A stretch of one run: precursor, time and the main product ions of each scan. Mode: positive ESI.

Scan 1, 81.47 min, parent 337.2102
80.9944 4%
96.9698 4%
105.0836 6%
109.0421 14%
123.0763 14%
151.1407 15%
155.1289 9%
165.1034 6%
166.1236 4%
180.1370 3%
183.1871 4%
187.1299 4%
191.1485 14%
197.1985 4%
255.2842 6%
278.3087 6%
279.2451 12%
295.1530 19%
301.1279 15%
302.3253 7%
319.3553 100%
320.0230 5%

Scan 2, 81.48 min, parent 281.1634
141.9049 14%
149.0226 92%
150.0259 100%
151.0272 95%
152.0643 14%
155.1219 14%
166.1157 15%
174.0199 13%
174.1021 18%
236.8907 16%

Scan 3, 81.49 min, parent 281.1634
149.1091 10%
150.0376 14%
151.0283 23%
205.1315 32%
206.1100 57%
207.0965 100%
245.3022 5%
263.1975 17%
264.3082 10%

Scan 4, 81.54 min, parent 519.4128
179.0458 9%
182.9038 10%
311.2828 9%
312.8699 8%
361.3441 10%
387.0997 12%
403.6828 11%
407.1369 9%
419.0920 18%
429.4297 42%
443.1338 20%
445.2188 14%
459.3132 16%
461.1715 35%
462.1294 13%
463.4869 13%
474.9388 12%
477.3780 14%
501.4752 100%
502.4676 53%
503.3446 15%
508.5266 12%

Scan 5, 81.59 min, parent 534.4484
115.9271 12%
125.9315 11%
129.9214 12%
255.1467 10%
273.9327 11%
288.9081 17%
300.9095 12%
347.9160 16%
415.8593 24%
474.8713 100%
475.8766 21%
492.8812 19%

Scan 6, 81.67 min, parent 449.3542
86.1130 17%
141.1492 100%
142.1602 78%
143.1538 13%
149.1257 4%
150.0865 4%
289.2313 35%
290.2062 86%
291.1727 92%
307.2191 7%
308.2286 34%
309.2190 36%
391.0822 4%
432.5063 5%

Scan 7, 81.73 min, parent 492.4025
183.2103 8%
211.1447 10%
265.2633 22%
267.2517 10%
271.1654 21%
307.2740 21%
334.2642 13%
387.4719 9%
392.7921 13%
393.4380 9%
405.2452 13%
432.7591 46%
434.3795 38%
435.3026 14%
447.3950 96%
448.3099 11%
456.4445 18%
458.0202 12%
463.5520 10%
473.1426 27%
474.4380 100%
475.4189 36%

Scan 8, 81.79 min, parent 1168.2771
295.3314 8%
320.0105 7%
386.4357 6%
441.2415 5%
499.3327 13%
532.9124 8%
787.7643 4%
829.8925 4%
891.0189 12%
901.1010 8%
935.2489 4%
971.2374 10%
1039.4845 9%
1054.1846 4%
1083.0000 12%
1085.3483 11%
1094.7830 6%
1123.3698 4%
1133.4974 12%
1139.5327 20%
1151.3584 100%
1152.6787 14%

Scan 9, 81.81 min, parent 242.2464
98.1338 4%
156.1253 6%
181.1619 4%
182.0066 90%
183.1060 27%
184.2378 100%
198.9205 3%
200.0900 9%
224.1236 4%
225.2855 14%

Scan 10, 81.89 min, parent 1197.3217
367.4282 4%
519.5051 5%
532.1484 6%
548.7683 6%
657.8992 7%
700.6862 5%
742.4206 10%
756.8501 5%
770.9975 5%
790.9480 10%
855.9681 12%
872.8260 8%
944.2120 5%
956.1547 11%
990.0442 13%
1109.7026 3%
1139.0461 25%
1159.7107 14%
1161.5225 10%
1165.4989 9%
1179.2694 39%
1180.2150 100%

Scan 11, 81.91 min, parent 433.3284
85.1029 47%
99.0852 20%
127.0933 83%
141.1400 89%
149.0586 19%
275.1031 100%
289.1532 93%
293.1551 32%
307.2330 26%
320.8814 6%
322.9834 5%
415.3225 6%
416.2951 9%

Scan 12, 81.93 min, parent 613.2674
239.2880 34%
340.0570 18%
356.2240 9%
357.2044 6%
358.0852 5%
365.3145 3%
479.2702 4%
537.4471 5%
553.5497 8%
579.6473 7%
586.5349 3%
595.6362 60%
596.3087 100%
604.5088 5%

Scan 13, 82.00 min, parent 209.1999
149.0417 100%
167.0436 56%
182.1850 8%
191.0787 73%

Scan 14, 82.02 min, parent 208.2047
100.1115 1%
208.2051 100%

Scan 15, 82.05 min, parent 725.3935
249.2683 5%
340.0098 14%
351.3372 86%
356.0210 6%
361.3338 12%
362.3811 7%
364.3200 14%
365.2945 20%
580.6964 5%
594.7699 5%
601.7410 6%
608.7688 100%
627.7074 21%
629.6801 5%
638.7138 4%
666.5904 22%
667.8293 5%
690.2977 4%
706.8163 24%
707.8268 44%
708.5432 41%
717.5840 9%

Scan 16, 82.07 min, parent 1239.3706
309.2212 29%
489.2966 10%
533.5016 16%
554.6429 43%
575.7230 17%
772.8319 26%
854.4253 14%
923.3574 12%
935.2081 30%
936.1248 46%
958.7628 11%
998.0283 27%
1148.9836 40%
1181.4823 9%
1187.5647 30%
1190.2577 15%
1194.9562 23%
1209.3701 23%
1219.6211 12%
1222.3096 100%
1223.3242 58%
1226.8483 13%

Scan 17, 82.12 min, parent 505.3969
123.0902 7%
193.1204 20%
198.1822 8%
219.1371 12%
284.2515 12%
285.2527 7%
343.3260 7%
367.4467 7%
403.1354 15%
406.3999 13%
408.4327 11%
420.4413 18%
445.2772 19%
447.1698 25%
448.3533 7%
449.1866 13%
469.2667 10%
478.4084 14%
487.4099 100%
488.4056 19%
496.3235 10%
497.2096 50%

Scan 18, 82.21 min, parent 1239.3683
500.5020 23%
552.3615 12%
760.9414 9%
900.3585 17%
921.9846 20%
956.1882 7%
990.7656 8%
1041.0168 7%
1064.1559 7%
1094.2734 10%
1097.6383 29%
1132.6506 7%
1178.5632 8%
1179.9667 11%
1191.8677 13%
1195.2061 9%
1203.5707 10%
1206.5691 7%
1207.4452 9%
1211.9528 9%
1222.0323 100%
1222.8143 15%

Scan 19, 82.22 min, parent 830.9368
184.0730 1%
830.9391 100%

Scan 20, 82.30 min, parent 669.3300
283.2042 4%
295.1978 74%
295.8140 5%
340.0179 33%
454.5381 3%
536.1706 5%
552.6524 45%
609.6343 5%
611.5298 3%
627.0292 3%
650.8494 17%
651.7246 36%
652.4117 100%

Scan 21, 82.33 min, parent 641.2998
267.2899 47%
283.2106 5%
340.0224 30%
524.6055 7%
583.4951 8%
585.3987 5%
607.3137 5%
612.2061 3%
622.7624 12%
624.2645 100%

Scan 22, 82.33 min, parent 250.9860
176.0531 2%
223.9759 20%
241.9864 74%
250.9865 100%

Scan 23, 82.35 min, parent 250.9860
115.1073 13%
134.1011 5%
135.0426 7%
146.9887 5%
165.2146 4%
175.1517 25%
176.1145 13%
181.0589 7%
182.1616 25%
189.2090 4%
191.2019 19%
192.1124 12%
193.0057 4%
195.2016 7%
209.0792 4%
233.2165 100%
234.1511 31%

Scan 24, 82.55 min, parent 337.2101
109.0652 8%
111.1264 8%
123.1290 8%
135.1751 7%
173.0818 12%
175.0205 8%
227.1143 10%
231.2552 12%
238.2166 19%
249.2655 8%
259.3256 6%
263.2487 7%
276.2493 8%
277.3019 18%
279.2363 19%
283.0861 6%
293.1622 7%
301.2569 6%
319.3205 100%
320.2152 15%
321.0631 18%
334.3384 9%

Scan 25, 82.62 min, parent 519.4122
127.1317 10%
149.1664 10%
193.2410 10%
221.1482 15%
235.2370 9%
321.9096 11%
325.3502 10%
327.2791 11%
366.9830 8%
375.3221 22%
378.2665 8%
379.2864 14%
416.0665 12%
431.1195 8%
459.2073 25%
460.2878 22%
461.3715 43%
501.5199 100%
502.5740 56%
503.2189 20%
505.7659 9%
511.0040 8%

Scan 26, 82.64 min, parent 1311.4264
1258.2576 4%
1294.4067 100%
1295.0719 4%

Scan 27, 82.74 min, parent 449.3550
141.1348 85%
142.1050 76%
150.1435 4%
151.0867 5%
288.2331 6%
289.1233 38%
290.1358 98%
291.1720 100%
307.3751 3%
308.2056 26%
309.2933 32%
323.3521 4%
388.8941 4%
391.1792 7%
404.1269 4%
408.4148 3%
413.3896 4%
431.5066 16%
432.3086 4%

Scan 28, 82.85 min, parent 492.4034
196.2247 9%
223.9310 13%
236.2381 9%
264.2956 14%
275.1913 8%
322.9230 7%
332.9897 9%
335.1097 7%
366.4215 7%
380.4273 14%
381.4126 9%
383.3434 18%
403.1740 10%
406.4549 12%
407.3325 7%
422.7571 8%
434.4906 12%
435.4225 12%
447.3925 82%
450.3035 11%
474.3509 100%
475.3236 80%

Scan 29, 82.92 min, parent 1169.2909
349.3580 13%
382.4528 11%
385.3411 24%
390.6665 14%
470.4390 15%
723.5910 11%
767.4352 16%
845.0247 13%
982.0540 9%
997.4952 13%
1037.5354 47%
1052.1151 17%
1062.2098 25%
1069.3308 12%
1070.9572 10%
1108.7462 11%
1110.0488 15%
1123.5878 46%
1139.4664 9%
1151.3934 100%
1152.2703 89%
1152.8792 8%

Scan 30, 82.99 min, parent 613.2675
239.2830 36%
283.0896 3%
340.0412 25%
355.2265 5%
356.1369 4%
357.0899 10%
358.1159 9%
381.3404 3%
455.3708 5%
491.2125 3%
520.7476 4%
528.0676 3%
531.2151 3%
552.6464 3%
553.5749 6%
555.5772 5%
570.7471 3%
578.7374 4%
594.7936 10%
595.6950 24%
596.4199 100%

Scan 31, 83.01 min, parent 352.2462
99.1144 83%
105.0316 99%
132.9733 82%
170.0674 90%
193.8904 73%
336.9850 100%

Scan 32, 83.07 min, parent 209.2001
139.1688 12%
149.0241 100%
167.0228 55%
191.0530 89%

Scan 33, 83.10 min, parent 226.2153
72.0664 17%
100.9685 3%
124.1260 5%
140.1789 20%
141.1464 26%
142.0993 5%
150.1673 7%
167.2143 17%
173.1459 6%
180.1574 68%
181.2129 4%
185.0368 14%
186.0403 12%
190.2257 5%
192.2136 7%
208.1943 100%
209.2588 35%

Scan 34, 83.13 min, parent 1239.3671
238.9209 28%
463.2922 12%
518.8469 26%
937.8472 37%
960.2609 20%
974.7899 51%
979.9622 14%
1183.4343 52%
1207.0125 28%
1223.1354 100%
1223.8928 37%
1224.5502 10%

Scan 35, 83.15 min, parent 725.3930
340.1165 17%
361.2246 8%
362.4447 6%
364.3976 21%
365.4018 14%
413.1956 5%
425.3889 5%
426.5167 7%
493.5717 6%
580.8314 12%
608.8557 100%
627.7441 18%
640.3116 7%
665.4556 9%
666.5499 37%
667.5077 9%
680.8468 5%
681.6938 6%
689.6805 5%
706.9348 11%
708.0142 36%
708.6581 49%

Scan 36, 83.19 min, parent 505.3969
185.0193 9%
193.0882 14%
205.2054 10%
229.1691 7%
281.2347 11%
283.1892 7%
305.3077 9%
335.3183 16%
347.1385 13%
406.4281 14%
408.6553 8%
420.2350 14%
421.2524 9%
444.3912 8%
445.7762 24%
447.2950 42%
460.5435 12%
474.3861 9%
477.4648 10%
487.4412 95%
488.4868 51%
497.0320 100%

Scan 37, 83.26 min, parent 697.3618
193.2132 3%
311.2894 6%
323.3209 100%
340.0950 13%
415.3406 5%
440.9076 4%
550.6222 4%
552.6847 7%
566.6294 11%
573.5404 3%
580.6420 33%
599.5275 3%
636.2005 4%
638.8511 4%
661.5106 4%
678.1924 6%
679.6876 22%
680.3245 87%

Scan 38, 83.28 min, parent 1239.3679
265.1872 13%
453.2713 31%
638.6528 31%
653.5508 73%
782.8641 16%
786.2183 25%
863.0972 8%
875.1598 42%
916.9860 21%
946.0175 21%
988.5309 52%
1035.5148 57%
1088.0018 28%
1118.9882 33%
1158.1300 13%
1162.3002 29%
1168.2683 35%
1180.1964 53%
1180.9581 100%
1200.8066 11%
1222.3524 100%
1223.4700 98%

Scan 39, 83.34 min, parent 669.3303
283.3315 4%
295.2628 66%
340.0602 22%
370.3517 3%
436.1797 3%
552.7529 24%
652.2236 100%

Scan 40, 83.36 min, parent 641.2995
179.0184 3%
255.1949 4%
267.2600 74%
312.3517 4%
340.0673 43%
395.4608 5%
443.3291 3%
453.4782 3%
511.0717 3%
524.8128 14%
527.5107 6%
578.7709 4%
581.6356 6%
622.6166 11%
623.6525 60%
624.3434 100%
632.9534 4%

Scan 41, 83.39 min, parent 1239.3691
356.3370 21%
370.3312 24%
577.6677 27%
635.5966 6%
682.6228 11%
688.7791 6%
894.5742 17%
901.5425 23%
956.9507 12%
958.8909 11%
987.5756 13%
1011.9057 6%
1154.9062 19%
1179.2742 49%
1182.2111 18%
1220.9559 33%
1222.2896 100%

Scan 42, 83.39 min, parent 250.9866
153.0696 3%
223.9762 25%
241.9866 100%
250.9866 29%

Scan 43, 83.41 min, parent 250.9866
99.0555 11%
117.0429 14%
135.1575 11%
137.1513 5%
140.1537 6%
149.1219 22%
152.1324 7%
162.1949 12%
162.9721 26%
166.0863 14%
175.0893 6%
175.8844 5%
177.2016 12%
182.0833 18%
191.0332 79%
193.2376 22%
205.0417 14%
207.1588 6%
209.2149 31%
215.1325 22%
233.2106 100%
234.2010 20%

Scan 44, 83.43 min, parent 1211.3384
591.4673 17%
597.5159 38%
702.4871 7%
852.1649 19%
856.7979 10%
926.2515 30%
1005.2319 9%
1030.6355 22%
1038.6348 18%
1097.5288 12%
1110.6619 25%
1126.7266 12%
1131.2966 15%
1151.3085 42%
1168.9283 50%
1193.4137 100%
1194.5205 69%

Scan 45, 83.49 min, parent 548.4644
153.1219 16%
264.2844 27%
270.2590 31%
297.9513 19%
305.1974 14%
325.2379 15%
326.3557 15%
348.2701 18%
435.2584 21%
463.2500 21%
475.4175 24%
485.3329 13%
489.6817 21%
490.3595 31%
491.3569 21%
502.9352 14%
510.7980 25%
513.2936 15%
521.4937 24%
530.5102 82%
531.4994 100%
532.3547 20%

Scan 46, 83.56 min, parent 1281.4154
284.3272 26%
323.3276 9%
351.0773 18%
371.7911 28%
522.9079 15%
880.9080 8%
996.0222 30%
1048.1147 15%
1060.5959 15%
1095.3872 13%
1186.8070 16%
1241.5321 15%
1246.0553 23%
1251.7271 10%
1263.6633 55%
1264.5529 100%

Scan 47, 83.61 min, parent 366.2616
97.1019 6%
165.1557 8%
235.2122 6%
240.2031 5%
255.1342 6%
264.9144 6%
278.3412 6%
279.2520 24%
291.0022 7%
306.0943 12%
307.1399 15%
308.9287 46%
314.3249 11%
323.3718 7%
324.2101 19%
330.7151 6%
331.3387 13%
338.6681 9%
346.8838 5%
348.3607 61%
349.3958 100%
350.1620 11%

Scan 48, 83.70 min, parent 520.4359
280.2699 7%
282.2042 4%
285.2255 3%
348.2688 4%
371.0927 3%
375.0722 3%
384.7091 4%
400.2778 4%
447.4124 6%
460.6689 5%
461.3020 7%
462.3222 12%
464.2396 4%
502.5186 100%
503.4687 45%
511.8613 6%

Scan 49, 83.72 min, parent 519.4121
179.1048 22%
197.1567 15%
223.1916 16%
241.2723 17%
326.2999 24%
348.2355 19%
357.2320 32%
387.2039 14%
407.2133 41%
431.2581 22%
435.4047 27%
436.2397 19%
449.5072 18%
459.3653 28%
460.3462 17%
461.3749 60%
475.8301 18%
483.7136 29%
492.0333 40%
501.4989 82%
502.4613 100%
503.3234 45%

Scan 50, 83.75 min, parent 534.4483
96.9694 29%
104.1183 26%
149.8082 24%
232.7942 32%
296.3321 32%
339.2452 25%
454.7445 24%
474.8712 100%

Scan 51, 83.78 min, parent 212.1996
58.0533 36%
72.0315 100%
112.1176 5%
118.1090 5%
123.1617 32%
127.1720 6%
135.9427 6%
149.0997 5%
166.1721 29%
167.0497 4%
169.1956 6%
170.1748 7%
171.1684 6%
178.1897 5%
184.2189 6%
194.0961 49%
195.0626 18%
196.0287 10%

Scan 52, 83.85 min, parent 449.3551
141.1136 100%
142.1823 66%
143.1835 19%
149.0757 4%
150.0792 5%
289.1280 37%
290.1796 95%
291.1634 87%
307.2713 7%
308.1848 25%
309.2566 41%
389.4133 4%
391.2682 4%
431.3852 16%
432.3293 6%

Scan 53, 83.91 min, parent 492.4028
205.2027 7%
224.1549 7%
270.2853 15%
280.3259 13%
284.9119 7%
362.2771 9%
381.1882 14%
404.9341 10%
408.1136 17%
432.2800 22%
434.3720 37%
436.2195 7%
441.1744 8%
447.2991 100%
450.9893 10%
456.8112 9%
460.1175 8%
474.3671 60%
475.3084 40%
475.9240 27%
484.2815 24%
490.3689 7%

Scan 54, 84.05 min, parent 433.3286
85.0800 42%
99.0885 20%
127.1544 82%
141.1458 66%
149.0601 20%
275.0961 93%
289.1147 100%
293.2435 21%
307.2457 31%
321.0225 7%
323.0232 6%
415.3348 4%
416.3043 5%

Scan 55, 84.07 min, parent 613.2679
150.9320 4%
239.2910 27%
265.3267 4%
339.9023 18%
357.2560 12%
358.0748 4%
499.3424 3%
510.8475 3%
528.6190 6%
555.4240 6%
594.5020 8%
595.3335 24%
596.2289 100%

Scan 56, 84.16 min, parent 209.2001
139.1565 9%
149.0509 100%
153.1995 3%
167.0049 52%
191.0217 87%

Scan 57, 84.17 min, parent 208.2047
71.0505 6%
76.9437 12%
135.0988 23%
147.1814 8%
148.1782 13%
149.0565 100%
162.1276 14%
163.2040 18%
164.1319 18%
167.1018 60%
173.1660 14%
182.1429 42%
191.1548 34%
206.2206 14%

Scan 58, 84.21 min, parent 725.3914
333.3918 24%
340.1439 13%
351.3495 100%
361.3576 6%
362.4344 6%
364.3354 21%
365.3998 12%
429.3644 6%
481.2443 7%
590.0059 5%
608.6894 59%
627.5312 11%
640.5187 6%
665.5430 7%
666.5262 34%
667.5211 11%
681.5833 4%
704.3193 4%
706.9108 16%
707.7983 29%
708.4565 40%
716.9360 6%

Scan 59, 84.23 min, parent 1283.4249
387.3369 42%
502.5145 13%
524.0593 26%
681.7385 10%
723.9388 47%
727.8912 14%
850.4924 17%
918.6642 20%
942.7284 15%
1008.2308 21%
1021.2143 34%
1071.9629 39%
1117.1313 14%
1118.0376 26%
1198.5011 47%
1199.3075 39%
1200.2405 22%
1202.5150 13%
1225.3021 16%
1243.2642 13%
1265.0193 50%
1265.8751 100%

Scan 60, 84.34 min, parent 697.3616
305.3396 15%
323.3164 100%
329.1367 3%
340.0205 25%
351.4354 5%
573.8395 6%
579.4800 4%
580.7337 19%
665.7993 3%
678.6537 10%
680.2468 84%
680.9625 4%

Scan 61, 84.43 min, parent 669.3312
295.2504 97%
311.2986 8%
340.0540 38%
407.1457 4%
538.8621 5%
552.7121 18%
566.6301 4%
584.6920 6%
633.0114 4%
650.7997 5%
651.6524 38%
652.3700 100%

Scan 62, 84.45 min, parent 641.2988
249.2948 10%
267.2342 55%
340.0248 31%
510.4394 4%
524.6657 7%
556.9868 3%
581.8138 3%
583.5343 4%
610.8726 3%
622.7155 6%
624.2327 100%
624.9628 4%

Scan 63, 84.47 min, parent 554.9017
270.0989 7%
298.3728 5%
419.1531 4%
441.4460 4%
461.3041 4%
469.5725 5%
470.4151 19%
481.1955 4%
497.4223 9%
536.7256 35%
537.7645 100%
538.5651 4%

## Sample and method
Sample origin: Homo sapiens
Instrument: LTQ Orbitrap Velos
Preparation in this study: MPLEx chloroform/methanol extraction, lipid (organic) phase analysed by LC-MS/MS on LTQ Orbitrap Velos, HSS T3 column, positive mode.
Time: 12 h
Extract: MPLEx chloroform phase (lipids)
Method: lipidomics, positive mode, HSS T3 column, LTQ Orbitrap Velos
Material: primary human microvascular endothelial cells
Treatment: icMERS-CoV infection
Dataset: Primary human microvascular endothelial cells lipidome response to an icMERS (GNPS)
